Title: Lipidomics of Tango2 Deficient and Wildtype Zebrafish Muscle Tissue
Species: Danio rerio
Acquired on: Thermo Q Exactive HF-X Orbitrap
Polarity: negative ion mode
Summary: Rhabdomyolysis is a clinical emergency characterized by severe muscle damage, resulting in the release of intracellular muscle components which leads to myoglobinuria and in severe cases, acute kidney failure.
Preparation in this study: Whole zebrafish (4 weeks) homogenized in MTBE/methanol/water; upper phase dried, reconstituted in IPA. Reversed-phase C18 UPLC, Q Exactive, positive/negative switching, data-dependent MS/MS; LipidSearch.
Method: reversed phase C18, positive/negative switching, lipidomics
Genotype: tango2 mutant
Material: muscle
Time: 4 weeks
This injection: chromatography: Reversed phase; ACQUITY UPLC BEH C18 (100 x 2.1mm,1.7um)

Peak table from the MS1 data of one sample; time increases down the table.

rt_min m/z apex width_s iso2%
9.19 736.4947 1.9e7 8 12
9.19 876.5781 4.5e6 8 -
9.19 816.5587 1.8e6 8 -
9.21 857.5217 9.6e6 8 -
9.21 918.5911 5.0e6 8 21
9.21 863.5419 3.2e6 8 -
9.21 808.5530 2.9e6 9 18
9.21 721.4842 1.4e6 8 -
9.23 841.5376 1.8e6 11 -
9.23 858.5693 1.7e6 8 -
9.26 824.5479 7.7e7 8 -
9.26 764.5262 3.8e7 8 -
9.26 836.5261 2.8e7 8 18
9.26 883.5371 2.0e7 9 17
9.26 1604.0949 2.4e6 7 75
9.26 814.5168 2.3e6 7 -
9.26 1616.0754 1.7e6 7 69
9.26 892.5349 1.3e6 8 -
9.28 850.5636 3.7e7 9 15
9.28 790.5427 1.7e7 9 14
9.28 1630.1108 1.9e6 7 -
9.28 840.5353 1.4e6 8 -
9.30 729.6178 3.1e6 19 19
9.30 862.5624 2.5e6 7 20
9.32 812.5250 7.8e6 8 -
9.32 930.5895 2.2e6 7 -
9.32 719.5895 1.6e6 17 -
9.35 926.5961 1.7e6 8 -
9.37 833.5213 3.0e6 9 -
9.37 748.4939 2.4e6 9 -
9.37 894.5930 2.2e6 8 -
9.37 816.5331 2.2e6 9 -
9.37 723.4998 1.7e6 11 -
9.39 800.5477 7.7e7 9 13
9.39 740.5262 4.2e7 9 12
9.39 705.5578 5.4e6 8 11
9.39 895.5407 3.4e6 9 -
9.39 1556.0949 2.4e6 7 43
9.39 843.5523 1.6e6 12 -
9.41 766.5420 4.3e7 12 14
9.41 859.5373 6.9e6 9 14
9.41 1582.1100 4.7e6 7 56
9.41 765.5791 4.4e6 8 -
9.41 1608.1246 3.2e6 9 47
9.41 817.5358 2.5e6 8 20
9.41 788.5241 1.5e6 7 -
9.41 733.5524 1.4e6 7 -
9.44 826.5634 9.3e7 12 -
9.44 673.5307 2.0e6 9 -
9.44 774.5108 1.9e6 12 -
9.44 724.4971 1.6e6 19 -
9.46 1518.0589 2.0e6 8 43
9.48 736.4947 2.2e7 8 -
9.48 383.3540 1.5e6 11 -
9.50 883.5370 3.3e7 8 17
9.50 762.5097 2.9e7 9 -
9.50 745.5063 1.9e6 11 -
9.52 549.5269 7.4e6 8 -
9.52 732.5655 2.7e6 8 -
9.52 1568.0743 1.8e6 8 -
9.52 779.5444 1.3e6 9 -
9.55 944.6060 1.4e7 8 20
9.55 747.4993 4.6e6 8 -
9.55 771.5199 4.3e6 14 -
9.55 884.5849 4.3e6 8 18
9.55 770.5151 4.0e6 11 -
9.55 866.5946 3.9e6 8 18
9.55 806.5733 2.4e6 7 -
9.55 773.5166 1.8e6 9 -
9.55 619.5688 1.5e6 16 -
9.57 728.5261 2.7e6 12 -
9.59 790.5422 1.0e8 9 15
9.59 788.5522 4.4e6 9 -
9.59 1634.1300 2.5e6 9 29
9.61 850.5635 2.5e8 9 16
9.61 876.5788 7.1e7 11 17
9.61 828.5658 3.9e7 9 13
9.61 1656.1279 1.4e7 8 63
9.61 1682.1434 7.5e6 8 65
9.61 918.5510 2.4e6 10 -
9.61 834.5695 1.9e6 9 -
9.61 1632.1256 1.8e6 16 -
9.61 902.5792 1.7e6 7 -
9.61 1708.1565 1.4e6 8 71
9.63 816.5582 2.9e7 12 16
9.63 712.4947 1.9e7 7 10
9.63 859.5371 1.1e7 7 13
9.63 840.5333 4.8e6 11 48
9.63 1544.0736 4.3e6 8 62
9.63 867.5527 3.4e6 11 29
9.63 719.5893 2.7e6 7 46
9.63 218.9146 2.2e6 18 -
9.63 1570.0885 2.2e6 8 -
9.63 1518.0576 1.7e6 5 70
9.63 886.5550 1.7e6 8 -
9.63 806.5376 1.6e6 9 -
9.63 732.5004 1.6e6 7 -
9.63 724.4953 1.4e6 7 -
9.66 738.5106 6.3e7 8 -
9.66 871.5369 9.1e6 8 18
